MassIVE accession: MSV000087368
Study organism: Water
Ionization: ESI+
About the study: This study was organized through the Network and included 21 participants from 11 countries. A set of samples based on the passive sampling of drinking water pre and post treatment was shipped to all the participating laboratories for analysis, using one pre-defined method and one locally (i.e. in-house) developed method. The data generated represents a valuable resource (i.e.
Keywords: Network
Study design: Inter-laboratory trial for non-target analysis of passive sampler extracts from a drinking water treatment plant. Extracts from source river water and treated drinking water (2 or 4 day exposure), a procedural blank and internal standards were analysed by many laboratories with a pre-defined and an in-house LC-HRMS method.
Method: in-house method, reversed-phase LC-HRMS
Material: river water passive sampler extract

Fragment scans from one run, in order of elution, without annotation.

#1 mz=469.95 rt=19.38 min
{"peak_mz": [161.094, 207.089, 207.097, 208.092, 430.328, 433.198, 435.188, 437.211, 437.231, 439.180, 439.209, 441.200, 443.169, 443.193, 443.208, 443.249, 445.193, 449.180, 449.186, 451.221, 453.215, 455.199, 455.211, 457.175, 457.187, 457.193, 457.199, 457.208, 457.217, 459.197, 461.206, 461.215, 465.225, 466.137, 466.146, 466.152],
 "intensity": [23, 100, 54, 28, 75, 24, 24, 25, 24, 23, 24, 23, 23, 27, 31, 23, 25, 24, 23, 25, 29, 25, 23, 24, 31, 29, 37, 28, 31, 23, 26, 26, 26, 28, 27, 28]}

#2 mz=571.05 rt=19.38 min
{"peak_mz": [513.229, 515.219, 516.271, 516.281, 517.235, 517.241, 517.257, 521.301, 521.307, 521.314, 521.327, 521.346, 522.318, 522.324, 522.334, 525.225, 525.245, 527.222, 529.203, 529.235, 531.211, 531.223, 531.230, 531.243, 531.262, 539.181, 539.223, 541.236, 541.246, 543.214, 543.224, 545.255, 547.227, 559.239, 565.265, 569.237],
 "intensity": [22, 27, 23, 21, 23, 24, 21, 25, 28, 58, 100, 43, 22, 23, 24, 24, 21, 31, 21, 21, 23, 29, 22, 31, 20, 20, 22, 25, 24, 20, 20, 23, 33, 21, 22, 21]}

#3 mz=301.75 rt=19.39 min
{"peak_mz": [81.067, 105.068, 105.071, 107.085, 119.084, 121.099, 123.077, 133.101, 135.078, 137.058, 143.080, 143.085, 145.099, 147.115, 157.097, 157.101, 159.078, 159.081, 159.115, 161.096, 169.099, 171.117, 173.091, 173.095, 181.098, 183.117, 185.093, 195.115, 195.119, 197.126, 199.108, 201.128, 233.127, 241.121, 297.147, 299.162],
 "intensity": [50, 51, 59, 54, 95, 64, 59, 66, 61, 52, 65, 77, 100, 69, 80, 70, 63, 60, 55, 53, 59, 68, 68, 72, 51, 67, 56, 60, 62, 52, 69, 53, 55, 50, 52, 65]}

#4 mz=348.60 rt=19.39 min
{"peak_mz": [105.068, 107.082, 107.085, 109.062, 119.084, 121.064, 131.086, 133.099, 135.081, 143.084, 145.096, 145.099, 147.079, 149.095, 157.099, 159.076, 159.113, 161.092, 161.096, 169.099, 171.113, 171.118, 173.093, 183.116, 187.109, 195.113, 195.117, 197.091, 199.110, 329.132, 329.168, 330.200, 330.205, 330.211, 330.216, 331.188],
 "intensity": [78, 62, 82, 70, 97, 67, 80, 81, 69, 63, 69, 81, 82, 56, 80, 60, 66, 61, 100, 61, 63, 60, 73, 56, 75, 56, 53, 57, 77, 54, 60, 64, 73, 56, 53, 54]}

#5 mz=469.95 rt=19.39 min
{"peak_mz": [165.088, 207.091, 208.094, 383.144, 430.319, 430.325, 430.337, 435.220, 437.205, 437.228, 439.209, 441.183, 443.199, 443.205, 443.220, 445.193, 445.208, 445.217, 447.177, 447.198, 449.195, 453.188, 453.194, 455.211, 457.178, 457.190, 457.196, 457.205, 457.214, 458.193, 459.212, 459.218, 461.206, 462.213, 466.143, 467.207],
 "intensity": [16, 100, 17, 17, 22, 41, 23, 18, 18, 16, 16, 17, 27, 17, 17, 18, 16, 17, 18, 16, 18, 16, 17, 16, 16, 29, 32, 21, 22, 19, 17, 19, 18, 17, 18, 18]}

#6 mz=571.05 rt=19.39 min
{"peak_mz": [302.188, 513.194, 513.223, 515.200, 515.222, 515.232, 516.169, 516.220, 516.271, 516.281, 518.289, 521.240, 521.304, 521.320, 521.330, 522.317, 522.324, 522.330, 522.340, 525.206, 525.225, 529.193, 529.206, 529.219, 531.223, 531.236, 533.264, 537.207, 541.217, 542.239, 543.224, 549.245, 549.264, 553.243, 557.189, 561.240],
 "intensity": [24, 22, 38, 24, 26, 22, 24, 22, 25, 36, 21, 21, 23, 89, 100, 25, 27, 35, 27, 22, 23, 21, 21, 27, 21, 28, 22, 24, 29, 22, 22, 21, 21, 21, 22, 21]}

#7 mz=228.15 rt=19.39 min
{"peak_mz": [55.053, 79.052, 81.069, 91.052, 93.069, 105.069, 107.083, 115.053, 117.069, 119.084, 121.099, 128.061, 129.067, 129.070, 131.082, 131.087, 133.096, 133.099, 141.069, 142.074, 142.078, 143.080, 143.084, 145.099, 147.117, 155.082, 156.091, 157.097, 157.101, 159.111, 159.115, 169.097, 190.949, 192.950, 207.978, 209.975],
 "intensity": [33, 42, 35, 86, 52, 100, 45, 45, 44, 87, 29, 59, 70, 60, 61, 36, 35, 39, 41, 39, 42, 49, 68, 56, 30, 35, 30, 45, 44, 37, 35, 30, 35, 37, 64, 80]}

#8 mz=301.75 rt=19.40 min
{"peak_mz": [91.054, 105.068, 105.071, 107.083, 107.086, 109.060, 109.064, 119.082, 119.085, 121.064, 129.070, 131.082, 131.087, 133.101, 135.078, 143.084, 145.101, 157.096, 157.099, 159.078, 159.113, 169.099, 171.113, 173.093, 175.110, 183.112, 185.095, 185.129, 187.109, 193.096, 195.111, 209.130, 213.124, 297.147, 299.162, 299.167],
 "intensity": [41, 79, 48, 75, 49, 46, 43, 78, 60, 47, 46, 70, 57, 47, 45, 62, 100, 58, 72, 49, 45, 85, 55, 45, 59, 48, 46, 42, 47, 47, 43, 43, 52, 44, 65, 48]}

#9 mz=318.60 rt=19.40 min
{"peak_mz": [55.053, 105.068, 107.046, 119.085, 121.062, 121.099, 133.099, 137.058, 143.082, 145.101, 157.097, 157.101, 159.078, 159.113, 161.090, 161.094, 171.113, 173.093, 183.116, 185.095, 187.109, 189.087, 189.091, 189.095, 197.130, 209.098, 211.110, 213.128, 243.096, 310.176, 310.181, 310.191, 311.169, 311.181, 313.173, 315.188],
 "intensity": [31, 58, 36, 37, 32, 31, 35, 31, 46, 36, 37, 35, 32, 36, 35, 47, 32, 37, 32, 30, 36, 52, 50, 39, 31, 33, 31, 37, 35, 100, 91, 34, 42, 43, 33, 30]}

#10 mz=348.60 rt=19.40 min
{"peak_mz": [105.068, 107.083, 107.086, 109.061, 119.084, 121.064, 121.101, 123.079, 131.084, 133.096, 133.099, 135.079, 143.082, 145.101, 147.076, 147.081, 149.092, 157.097, 157.101, 159.081, 159.115, 161.092, 161.097, 169.097, 171.115, 173.095, 175.110, 183.116, 183.119, 185.095, 187.109, 197.130, 199.108, 330.203, 331.209, 343.160],
 "intensity": [66, 67, 51, 50, 100, 54, 49, 69, 56, 58, 56, 75, 60, 75, 51, 49, 49, 78, 70, 57, 60, 81, 59, 48, 47, 80, 53, 53, 48, 60, 62, 52, 56, 95, 58, 67]}

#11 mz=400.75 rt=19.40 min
{"peak_mz": [105.069, 107.085, 119.082, 119.085, 123.077, 131.084, 135.078, 135.081, 145.101, 147.079, 161.092, 173.117, 173.121, 173.124, 199.110, 373.168, 373.195, 375.175, 380.110, 380.116, 380.124, 384.199, 384.208, 385.191, 385.196, 385.202, 385.210, 387.180, 389.166, 389.183, 389.246, 389.252, 389.260, 395.205, 395.210, 399.208],
 "intensity": [45, 49, 55, 49, 49, 47, 51, 56, 48, 55, 46, 78, 65, 58, 53, 58, 46, 48, 49, 49, 46, 100, 86, 54, 53, 62, 45, 63, 45, 46, 65, 51, 48, 46, 46, 52]}

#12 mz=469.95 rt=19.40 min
{"peak_mz": [119.084, 137.094, 165.088, 207.089, 430.328, 430.334, 435.220, 437.234, 439.203, 439.209, 439.236, 441.183, 441.215, 443.175, 445.178, 445.184, 445.202, 445.226, 445.238, 447.204, 449.198, 449.219, 449.225, 451.191, 453.197, 457.190, 457.199, 457.208, 457.217, 459.185, 459.200, 459.206, 461.191, 462.201, 463.204, 467.225],
 "intensity": [15, 15, 14, 100, 18, 16, 15, 15, 14, 23, 14, 15, 14, 15, 17, 15, 15, 17, 16, 15, 16, 15, 15, 16, 15, 20, 23, 27, 15, 14, 15, 15, 16, 14, 17, 18]}

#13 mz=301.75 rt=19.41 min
{"peak_mz": [91.052, 105.068, 107.082, 109.063, 119.084, 121.062, 121.065, 121.096, 131.084, 133.096, 133.101, 135.078, 135.081, 143.084, 145.097, 145.101, 147.113, 157.097, 157.101, 157.104, 159.113, 161.094, 169.097, 171.115, 171.119, 173.093, 173.130, 175.108, 183.114, 189.087, 195.115, 197.132, 209.132, 211.108, 225.120, 299.162],
 "intensity": [69, 96, 76, 66, 100, 66, 63, 55, 61, 71, 71, 74, 55, 98, 91, 99, 69, 73, 80, 84, 77, 62, 71, 68, 56, 68, 59, 58, 83, 61, 57, 72, 67, 59, 60, 61]}

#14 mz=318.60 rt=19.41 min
{"peak_mz": [95.084, 105.065, 105.071, 107.047, 107.085, 109.063, 109.101, 119.082, 131.086, 133.098, 135.078, 135.081, 137.056, 143.080, 143.084, 145.099, 157.097, 157.101, 159.115, 161.090, 161.096, 163.108, 169.097, 173.095, 183.114, 187.108, 187.111, 189.089, 189.093, 199.110, 255.136, 310.167, 310.176, 311.181, 313.168, 315.179],
 "intensity": [48, 41, 56, 66, 47, 65, 43, 56, 43, 59, 42, 43, 43, 44, 45, 53, 58, 51, 47, 50, 54, 50, 46, 45, 56, 44, 53, 91, 91, 45, 48, 69, 100, 50, 45, 49]}

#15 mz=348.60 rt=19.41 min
{"peak_mz": [95.085, 105.068, 107.083, 107.086, 109.063, 119.082, 121.061, 121.064, 121.099, 131.084, 133.098, 133.101, 135.078, 135.081, 143.084, 145.097, 149.094, 157.099, 159.080, 159.115, 161.096, 169.101, 171.115, 173.095, 175.106, 183.114, 185.093, 187.108, 187.111, 199.110, 209.128, 211.108, 330.201, 330.211, 331.206, 333.166],
 "intensity": [58, 91, 72, 64, 73, 100, 52, 53, 61, 61, 62, 56, 77, 51, 56, 73, 57, 88, 59, 54, 76, 57, 55, 59, 50, 54, 80, 50, 49, 57, 56, 52, 87, 91, 65, 49]}

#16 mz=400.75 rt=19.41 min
{"peak_mz": [107.083, 109.063, 109.099, 119.084, 121.099, 123.077, 131.084, 135.079, 147.078, 151.073, 159.113, 161.094, 173.098, 173.119, 173.122, 183.116, 187.110, 203.104, 215.102, 375.181, 377.155, 381.176, 383.177, 383.190, 384.189, 384.197, 384.205, 384.211, 385.199, 389.183, 389.208, 389.238, 389.246, 391.182, 395.185, 395.207],
 "intensity": [63, 63, 74, 71, 59, 59, 59, 100, 74, 65, 62, 62, 66, 98, 72, 59, 57, 60, 62, 71, 63, 57, 63, 59, 66, 71, 77, 77, 62, 65, 58, 69, 68, 68, 60, 60]}

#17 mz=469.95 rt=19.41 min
{"peak_mz": [207.091, 207.099, 208.092, 435.202, 435.211, 437.193, 439.197, 439.206, 441.218, 441.224, 443.155, 443.211, 445.187, 445.202, 445.220, 445.229, 445.235, 453.176, 453.236, 455.187, 455.217, 456.185, 457.175, 457.181, 457.187, 457.199, 457.205, 457.211, 457.220, 459.203, 462.199, 462.205, 462.217, 463.201, 463.210, 463.219],
 "intensity": [100, 34, 21, 26, 19, 20, 21, 22, 22, 20, 19, 26, 21, 20, 26, 24, 21, 19, 24, 20, 24, 22, 21, 27, 35, 30, 26, 27, 19, 19, 29, 26, 24, 19, 30, 23]}

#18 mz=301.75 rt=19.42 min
{"peak_mz": [91.052, 93.069, 105.068, 107.085, 109.063, 119.082, 119.087, 121.064, 131.082, 133.096, 133.103, 135.079, 137.058, 143.080, 143.085, 145.101, 147.113, 149.092, 155.082, 157.099, 157.103, 159.078, 159.117, 169.101, 171.113, 171.117, 173.095, 183.116, 185.093, 187.110, 197.130, 199.110, 213.124, 225.129, 297.152, 299.160],
 "intensity": [55, 64, 76, 80, 60, 87, 62, 52, 81, 57, 76, 58, 51, 65, 63, 100, 62, 51, 57, 82, 68, 85, 61, 57, 50, 55, 68, 73, 70, 68, 69, 52, 53, 54, 52, 52]}

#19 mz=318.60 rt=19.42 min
{"peak_mz": [105.069, 107.046, 107.082, 119.084, 123.080, 129.068, 131.082, 133.098, 133.101, 135.076, 135.079, 137.056, 137.059, 143.084, 145.096, 157.097, 157.101, 161.092, 161.096, 169.099, 171.115, 173.093, 183.114, 187.108, 189.089, 189.093, 195.115, 197.095, 197.132, 199.108, 211.112, 243.103, 310.179, 311.176, 311.181, 315.156],
 "intensity": [54, 41, 39, 55, 56, 39, 42, 38, 39, 48, 42, 38, 38, 44, 45, 59, 49, 57, 100, 48, 49, 56, 49, 37, 80, 83, 42, 42, 40, 36, 47, 36, 59, 49, 41, 41]}

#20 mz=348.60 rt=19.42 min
{"peak_mz": [105.068, 107.082, 107.085, 109.063, 119.084, 119.087, 121.062, 121.065, 121.098, 123.079, 133.099, 135.079, 143.085, 145.099, 149.094, 157.099, 161.096, 171.115, 171.119, 173.095, 173.098, 183.114, 187.108, 199.108, 213.126, 329.171, 330.195, 330.203, 330.208, 331.201, 331.209, 331.214, 333.166, 341.173, 341.178, 343.155],
 "intensity": [74, 65, 78, 55, 96, 69, 58, 56, 56, 74, 80, 83, 54, 100, 67, 84, 84, 62, 54, 76, 53, 55, 59, 52, 59, 61, 59, 80, 95, 52, 83, 75, 53, 63, 52, 54]}

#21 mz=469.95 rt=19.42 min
{"peak_mz": [207.091, 375.186, 433.155, 437.205, 439.203, 441.197, 441.212, 443.202, 445.179, 445.214, 445.220, 445.229, 449.207, 451.209, 453.185, 453.215, 453.233, 455.211, 455.223, 457.172, 457.181, 457.193, 457.202, 457.208, 457.220, 457.229, 458.199, 459.194, 459.233, 461.215, 462.208, 462.214, 463.192, 463.210, 467.198, 467.207],
 "intensity": [100, 31, 31, 29, 29, 27, 27, 39, 28, 30, 37, 28, 28, 28, 27, 28, 28, 28, 36, 27, 29, 36, 41, 28, 29, 28, 30, 31, 27, 28, 36, 38, 27, 35, 28, 31]}

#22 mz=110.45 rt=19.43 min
{"peak_mz": [51.022, 53.037, 53.040, 53.938, 55.053, 55.055, 55.933, 56.940, 57.934, 58.064, 59.071, 59.930, 60.984, 60.986, 62.928, 64.925, 64.927, 65.038, 67.053, 67.934, 70.063, 71.925, 71.927, 71.930, 72.936, 77.037, 79.051, 80.048, 81.070, 81.937, 91.054, 93.066, 103.053, 105.067, 106.063, 107.047],
 "intensity": [13, 7, 4, 4, 11, 6, 84, 17, 29, 100, 30, 9, 5, 4, 21, 4, 4, 14, 10, 5, 4, 4, 5, 4, 33, 29, 15, 7, 5, 73, 27, 4, 5, 12, 4, 3]}

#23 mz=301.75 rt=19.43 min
{"peak_mz": [91.052, 105.068, 107.082, 109.063, 119.082, 119.085, 121.062, 121.101, 123.080, 131.082, 131.086, 133.099, 133.103, 135.076, 135.079, 143.085, 145.101, 147.115, 149.095, 157.094, 157.099, 159.080, 159.113, 161.094, 169.097, 169.101, 171.111, 171.117, 173.095, 183.114, 185.093, 187.110, 197.130, 199.110, 207.115, 299.128],
 "intensity": [48, 100, 64, 52, 75, 62, 59, 46, 44, 52, 45, 56, 44, 52, 61, 71, 73, 53, 49, 55, 76, 50, 66, 45, 48, 45, 64, 56, 57, 52, 46, 47, 60, 48, 59, 45]}

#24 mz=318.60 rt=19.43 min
{"peak_mz": [105.068, 107.047, 107.082, 107.085, 109.061, 119.079, 119.085, 121.065, 123.079, 133.064, 133.099, 135.078, 137.056, 143.084, 145.098, 145.101, 147.081, 154.120, 157.099, 159.115, 161.096, 169.097, 169.101, 173.099, 183.116, 187.112, 189.083, 189.089, 195.115, 197.099, 199.108, 211.110, 239.142, 310.172, 310.181, 315.161],
 "intensity": [64, 55, 66, 53, 49, 45, 81, 45, 59, 45, 45, 75, 66, 52, 76, 62, 46, 46, 62, 57, 77, 45, 54, 57, 70, 45, 56, 100, 54, 53, 56, 46, 53, 57, 62, 62]}

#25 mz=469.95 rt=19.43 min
{"peak_mz": [207.089, 207.093, 423.173, 433.199, 433.213, 435.208, 439.204, 441.183, 441.227, 443.170, 443.193, 443.199, 443.208, 443.229, 445.193, 445.223, 445.232, 451.155, 451.200, 451.218, 453.230, 455.196, 455.205, 456.188, 457.181, 457.187, 457.193, 457.205, 457.217, 459.231, 461.200, 462.205, 462.217, 463.213, 463.238, 465.149],
 "intensity": [100, 94, 50, 51, 55, 56, 68, 67, 51, 51, 54, 78, 54, 53, 71, 67, 55, 53, 56, 51, 52, 56, 58, 52, 54, 50, 66, 74, 55, 56, 52, 68, 54, 62, 57, 57]}

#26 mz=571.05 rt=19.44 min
{"peak_mz": [489.240, 513.249, 515.232, 517.197, 519.201, 521.276, 521.292, 521.317, 521.327, 522.315, 522.321, 522.327, 522.337, 525.222, 525.232, 527.187, 527.222, 529.197, 529.203, 529.210, 529.245, 531.188, 531.234, 531.250, 535.257, 539.220, 541.237, 544.213, 545.206, 553.250, 555.220, 557.233, 559.263, 561.250, 563.201, 567.236],
 "intensity": [22, 22, 19, 22, 27, 24, 24, 65, 100, 20, 30, 24, 21, 20, 22, 24, 23, 22, 21, 25, 27, 23, 20, 22, 20, 26, 22, 21, 28, 20, 23, 20, 20, 25, 25, 20]}

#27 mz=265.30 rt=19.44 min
{"peak_mz": [55.053, 91.054, 93.011, 105.068, 107.085, 119.082, 119.085, 123.079, 129.068, 131.084, 133.098, 142.075, 143.084, 145.098, 145.101, 147.078, 155.084, 157.099, 159.080, 159.112, 159.115, 161.096, 169.095, 169.099, 171.111, 171.117, 173.093, 175.086, 175.090, 185.129, 207.979, 209.972, 209.976, 257.154, 257.165, 257.174],
 "intensity": [45, 41, 52, 63, 34, 48, 51, 35, 57, 48, 41, 44, 69, 49, 50, 37, 41, 69, 31, 35, 41, 31, 31, 44, 38, 44, 40, 63, 61, 32, 88, 70, 100, 45, 97, 50]}

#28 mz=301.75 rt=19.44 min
{"peak_mz": [93.070, 95.084, 105.069, 107.082, 119.082, 119.085, 121.062, 121.098, 131.084, 133.098, 133.103, 135.081, 143.080, 143.084, 145.098, 147.115, 155.082, 157.099, 159.078, 161.098, 169.099, 173.130, 179.080, 181.100, 183.112, 183.116, 183.119, 187.110, 193.100, 195.113, 197.130, 199.108, 211.112, 241.154, 299.157, 299.164],
 "intensity": [54, 57, 87, 67, 78, 93, 57, 63, 63, 67, 51, 60, 70, 83, 100, 60, 56, 84, 57, 51, 60, 62, 51, 50, 59, 67, 52, 51, 54, 58, 53, 65, 54, 57, 61, 63]}

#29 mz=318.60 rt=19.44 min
{"peak_mz": [105.069, 107.082, 119.084, 121.062, 121.099, 123.080, 131.082, 133.098, 135.078, 135.081, 143.084, 145.098, 145.101, 147.079, 149.092, 149.095, 155.084, 157.097, 159.078, 159.115, 161.096, 163.107, 169.101, 171.117, 173.091, 173.097, 187.108, 189.087, 189.091, 195.117, 211.110, 213.124, 255.134, 313.141, 315.156, 315.171],
 "intensity": [78, 70, 100, 76, 68, 53, 66, 61, 55, 73, 75, 75, 64, 55, 57, 71, 57, 85, 53, 73, 70, 55, 54, 58, 54, 58, 60, 78, 75, 55, 55, 75, 67, 53, 79, 85]}

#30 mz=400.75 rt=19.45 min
{"peak_mz": [105.069, 107.084, 107.086, 109.063, 119.084, 121.062, 123.079, 133.098, 135.078, 145.098, 145.101, 147.079, 149.097, 157.099, 159.078, 159.115, 160.073, 160.076, 161.092, 161.096, 173.091, 175.107, 185.091, 187.110, 189.095, 189.102, 245.090, 378.156, 385.197, 386.189, 387.177, 389.155, 389.205, 389.244, 389.249, 395.202],
 "intensity": [68, 81, 72, 87, 88, 81, 77, 82, 79, 74, 64, 91, 69, 74, 69, 65, 71, 77, 71, 74, 65, 66, 67, 71, 86, 100, 66, 81, 66, 65, 64, 64, 69, 83, 64, 72]}

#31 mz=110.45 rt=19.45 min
{"peak_mz": [51.020, 51.022, 53.038, 55.053, 55.934, 56.940, 57.032, 57.934, 58.064, 59.072, 59.929, 60.984, 60.986, 62.927, 64.925, 65.037, 67.053, 67.933, 70.062, 70.065, 71.927, 72.936, 77.037, 79.054, 80.047, 80.050, 80.938, 81.067, 81.070, 81.937, 91.052, 98.959, 102.045, 103.053, 105.066, 105.069],
 "intensity": [6, 10, 7, 7, 81, 13, 4, 27, 100, 33, 9, 4, 4, 17, 5, 13, 9, 4, 3, 4, 5, 37, 26, 10, 8, 5, 4, 4, 4, 72, 21, 3, 4, 4, 8, 7]}

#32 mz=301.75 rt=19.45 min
{"peak_mz": [55.054, 81.067, 105.068, 107.084, 109.064, 119.081, 119.085, 121.062, 131.082, 133.099, 135.078, 143.080, 143.084, 145.096, 145.099, 147.079, 155.082, 157.097, 159.076, 159.115, 169.097, 169.103, 171.078, 171.113, 175.110, 183.114, 183.118, 185.095, 185.131, 193.102, 195.113, 199.110, 199.146, 253.118, 299.162, 299.169],
 "intensity": [49, 55, 100, 59, 49, 63, 78, 67, 89, 52, 59, 71, 82, 56, 75, 49, 69, 72, 78, 67, 69, 61, 51, 52, 52, 55, 66, 51, 54, 54, 50, 54, 49, 55, 51, 60]}

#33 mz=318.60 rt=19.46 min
{"peak_mz": [95.084, 105.066, 105.069, 107.084, 119.081, 119.084, 121.062, 123.079, 131.084, 133.098, 135.078, 143.082, 143.085, 145.099, 145.103, 147.078, 157.097, 157.103, 159.115, 161.094, 169.097, 169.104, 171.117, 173.093, 183.114, 185.093, 185.097, 185.129, 187.112, 189.089, 199.110, 209.128, 213.126, 227.105, 315.151, 315.159],
 "intensity": [54, 52, 58, 52, 62, 81, 53, 62, 60, 58, 56, 68, 59, 70, 56, 61, 100, 73, 61, 61, 56, 53, 65, 67, 58, 54, 52, 53, 55, 59, 62, 53, 51, 64, 54, 75]}

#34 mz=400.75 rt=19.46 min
{"peak_mz": [107.082, 109.064, 119.081, 119.087, 121.101, 123.077, 123.080, 130.064, 131.082, 133.098, 135.075, 135.078, 143.084, 145.101, 147.079, 149.094, 157.099, 159.115, 160.075, 161.092, 173.095, 175.110, 187.110, 189.087, 189.095, 189.101, 199.110, 245.090, 375.186, 383.185, 383.199, 385.158, 387.169, 389.238, 397.206, 397.211],
 "intensity": [46, 40, 46, 43, 40, 39, 44, 46, 43, 46, 43, 63, 41, 52, 42, 44, 45, 48, 100, 38, 51, 38, 42, 38, 61, 73, 45, 49, 38, 43, 42, 40, 42, 41, 39, 39]}

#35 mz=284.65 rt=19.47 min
{"peak_mz": [81.069, 91.054, 93.069, 105.066, 107.081, 107.084, 107.086, 109.063, 119.082, 119.087, 123.077, 123.080, 129.067, 131.082, 131.086, 133.101, 135.081, 143.080, 143.085, 145.099, 147.078, 149.094, 156.092, 157.099, 169.097, 171.113, 173.091, 183.074, 183.112, 187.110, 213.085, 213.091, 241.078, 241.084, 241.091, 281.143],
 "intensity": [31, 100, 33, 44, 32, 38, 39, 33, 52, 33, 34, 47, 39, 52, 36, 35, 30, 37, 42, 44, 30, 42, 32, 55, 31, 30, 33, 31, 33, 35, 42, 75, 35, 56, 30, 29]}

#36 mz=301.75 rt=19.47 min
{"peak_mz": [95.085, 105.068, 107.084, 109.063, 109.099, 119.082, 121.061, 121.064, 121.101, 131.081, 131.084, 133.099, 135.076, 143.080, 143.084, 145.098, 145.101, 147.117, 149.092, 155.080, 155.086, 157.096, 157.099, 159.113, 159.117, 169.099, 171.115, 173.091, 183.114, 185.095, 189.124, 197.132, 199.110, 213.124, 227.107, 299.162],
 "intensity": [54, 100, 77, 57, 59, 78, 55, 57, 76, 56, 64, 58, 84, 73, 75, 78, 76, 55, 71, 52, 56, 67, 74, 55, 58, 57, 55, 61, 88, 59, 61, 58, 54, 58, 58, 69]}

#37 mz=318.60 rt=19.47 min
{"peak_mz": [105.068, 107.084, 119.084, 121.099, 123.079, 131.082, 133.099, 133.103, 135.078, 135.081, 143.082, 145.096, 145.099, 147.079, 155.084, 157.099, 157.103, 159.078, 159.112, 159.115, 161.094, 169.101, 171.113, 183.116, 183.119, 185.093, 185.131, 189.089, 195.115, 209.128, 213.126, 311.164, 315.151, 315.164, 315.171, 315.196],
 "intensity": [68, 65, 100, 69, 52, 81, 50, 52, 62, 55, 55, 61, 93, 49, 58, 86, 65, 51, 69, 52, 67, 62, 65, 50, 50, 54, 55, 58, 67, 66, 66, 51, 54, 68, 50, 65]}

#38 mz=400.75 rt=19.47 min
{"peak_mz": [107.084, 109.061, 119.082, 119.084, 121.064, 121.101, 123.080, 130.064, 133.099, 135.076, 135.079, 144.041, 145.096, 147.079, 149.094, 158.054, 159.081, 159.115, 160.075, 161.092, 171.115, 187.108, 189.091, 189.097, 189.101, 201.098, 217.098, 245.090, 373.209, 379.183, 385.155, 385.194, 387.202, 389.244, 391.196, 399.175],
 "intensity": [48, 46, 54, 54, 45, 45, 55, 73, 60, 51, 47, 54, 46, 58, 46, 53, 47, 46, 100, 49, 47, 54, 50, 86, 79, 45, 45, 92, 46, 46, 52, 56, 56, 51, 56, 49]}

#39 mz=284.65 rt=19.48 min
{"peak_mz": [91.052, 91.058, 95.083, 105.066, 107.085, 109.063, 119.084, 131.082, 133.099, 135.078, 135.079, 143.082, 145.099, 147.076, 147.115, 155.084, 157.099, 159.080, 159.113, 161.096, 169.099, 169.103, 171.113, 171.117, 173.091, 173.095, 175.110, 183.116, 187.110, 195.115, 197.130, 199.108, 213.087, 213.128, 225.125, 241.082],
 "intensity": [86, 45, 43, 76, 44, 50, 91, 64, 62, 44, 44, 73, 100, 50, 54, 46, 69, 50, 69, 45, 60, 44, 49, 51, 49, 46, 48, 43, 46, 48, 43, 53, 48, 45, 44, 62]}

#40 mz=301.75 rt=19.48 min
{"peak_mz": [81.069, 105.068, 107.082, 119.084, 121.061, 121.064, 121.098, 129.067, 131.084, 133.099, 133.103, 135.078, 143.082, 143.085, 145.099, 145.103, 147.115, 149.092, 155.082, 157.097, 159.115, 161.094, 169.099, 171.113, 171.117, 173.095, 183.112, 183.117, 195.117, 197.091, 197.130, 209.098, 209.128, 211.073, 217.123, 239.146],
 "intensity": [42, 85, 57, 100, 51, 41, 40, 41, 50, 56, 53, 50, 50, 48, 70, 54, 43, 43, 45, 61, 45, 44, 54, 42, 44, 51, 45, 63, 48, 48, 44, 48, 48, 44, 40, 43]}
